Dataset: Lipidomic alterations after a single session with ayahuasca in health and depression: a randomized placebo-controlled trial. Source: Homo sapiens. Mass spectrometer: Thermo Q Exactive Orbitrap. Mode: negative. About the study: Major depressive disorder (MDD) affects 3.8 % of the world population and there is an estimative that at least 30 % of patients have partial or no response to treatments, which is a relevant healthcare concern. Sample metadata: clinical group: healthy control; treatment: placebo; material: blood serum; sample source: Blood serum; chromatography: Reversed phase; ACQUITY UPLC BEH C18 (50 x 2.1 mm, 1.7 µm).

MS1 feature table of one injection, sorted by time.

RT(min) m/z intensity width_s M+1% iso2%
1.91 113.0609 1.4e5 5 - -
1.91 475.2554 1.3e5 6 - -
1.91 317.1605 1.2e5 8 - -
1.91 227.0531 1.1e5 8 - -
1.91 600.8745 1.1e5 7 - -
1.91 389.0764 1.1e5 9 - -
1.91 468.3072 1.1e5 7 - -
1.91 459.2600 9.7e4 7 - -
1.91 171.0662 9.3e4 7 - -
1.92 545.0154 4.7e5 6 - -
1.92 472.0030 4.2e5 3 - -
1.92 591.0247 4.2e5 3 - -
1.92 574.9935 4.1e5 4 - -
1.92 686.9586 4.1e5 4 - -
1.92 526.9878 3.9e5 4 - -
1.92 582.9732 3.8e5 6 - -
1.92 118.9695 3.8e5 7 - -
1.92 225.9944 3.5e5 3 - -
1.92 410.9876 3.4e5 4 - -
1.92 492.9904 3.4e5 4 - -
1.92 194.9885 3.2e5 4 - -
1.92 649.0094 3.2e5 4 - -
1.92 627.0184 3.1e5 4 - -
1.92 164.9570 3.1e5 3 - -
1.92 783.0257 3.1e5 3 - -
1.92 364.9787 2.9e5 5 - -
1.92 256.9580 2.2e5 10 - -
1.92 318.0368 2.2e5 6 - -
1.92 415.2338 2.1e5 4 - -
1.92 297.0079 2.0e5 4 - -
1.92 198.9756 2.0e5 5 - -
1.92 399.0400 1.9e5 4 - -
1.92 171.0275 1.9e5 5 - -
1.92 660.8965 1.8e5 6 - -
1.92 329.1605 1.7e5 4 - -
1.92 389.1819 1.6e5 7 - -
1.92 137.0609 1.4e5 6 - -
1.92 331.0002 1.4e5 5 - -
1.92 301.1653 1.4e5 7 - -
1.92 197.0794 1.4e5 6 - -
1.92 537.3467 1.4e5 7 - -
1.92 401.2179 1.3e5 6 - -
1.92 445.2440 1.2e5 7 - -
1.92 300.0096 1.2e5 10 - -
1.92 333.1550 1.1e5 6 - -
1.92 217.1081 1.1e5 7 - -
1.92 375.1662 1.0e5 6 - -
1.92 253.1431 9.0e4 6 - -
1.92 331.1761 8.3e4 10 - -
1.93 664.9221 3.2e5 5 - -
1.93 364.9513 2.4e5 7 - -
1.93 461.1778 2.3e5 3 - -
1.93 194.9398 2.2e5 9 - -
1.93 213.0257 2.1e5 14 - -
1.93 282.9759 2.0e5 4 - -
1.93 496.8902 1.9e5 12 - -
1.93 664.9766 1.6e5 4 - -
1.93 357.1918 1.6e5 6 - -
1.93 431.2281 1.6e5 7 - -
1.93 361.1873 1.5e5 7 - -
1.93 413.0030 1.5e5 4 - -
1.93 271.1187 1.4e5 5 - -
1.93 155.0324 1.4e5 6 - -
1.93 299.1503 1.4e5 7 - -
1.93 467.2875 1.2e5 8 - -
1.93 371.1700 9.2e4 9 - -
1.93 578.8381 9.1e4 10 - -
1.93 301.1294 8.9e4 10 - -
1.93 139.0768 8.5e4 8 - -
1.93 213.1132 8.0e4 7 - -
1.94 478.9340 4.8e5 9 - -
1.94 181.0094 3.3e5 7 - -
1.94 255.9604 2.9e5 10 - -
1.94 314.9824 2.0e5 6 - -
1.94 359.9464 2.0e5 6 - -
1.94 522.8979 1.8e5 6 - -
1.94 141.0409 1.5e5 8 - -
1.94 141.0378 1.4e5 5 - -
1.94 337.2359 1.3e5 11 - -
1.94 176.9295 9.3e4 7 - -
1.94 303.1452 8.8e4 10 - -
1.96 560.9368 1.7e5 7 - -
1.96 945.2262 1.3e5 4 - -
1.96 358.8913 7.6e4 5 - -
1.97 336.9097 4.4e5 12 - -
1.97 301.2176 1.6e5 7 - -
1.97 344.9305 1.1e5 5 - -
1.98 197.9632 3.0e5 7 - -
1.98 231.1754 2.7e5 6 - -
1.98 556.8565 1.8e5 8 - -
1.98 254.9066 1.0e5 5 - -
1.98 174.0020 9.4e4 4 - -
1.99 144.0278 1.8e5 10 - -
1.99 257.1032 7.9e4 14 - -
2.01 147.9630 1.7e5 39 - -
2.02 148.9701 2.6e5 206 - -
2.02 474.8541 2.0e5 19 - -
2.02 114.9363 8.8e4 14 - -
2.03 121.9441 3.8e5 89 - -
2.03 230.0283 1.1e5 6 - -
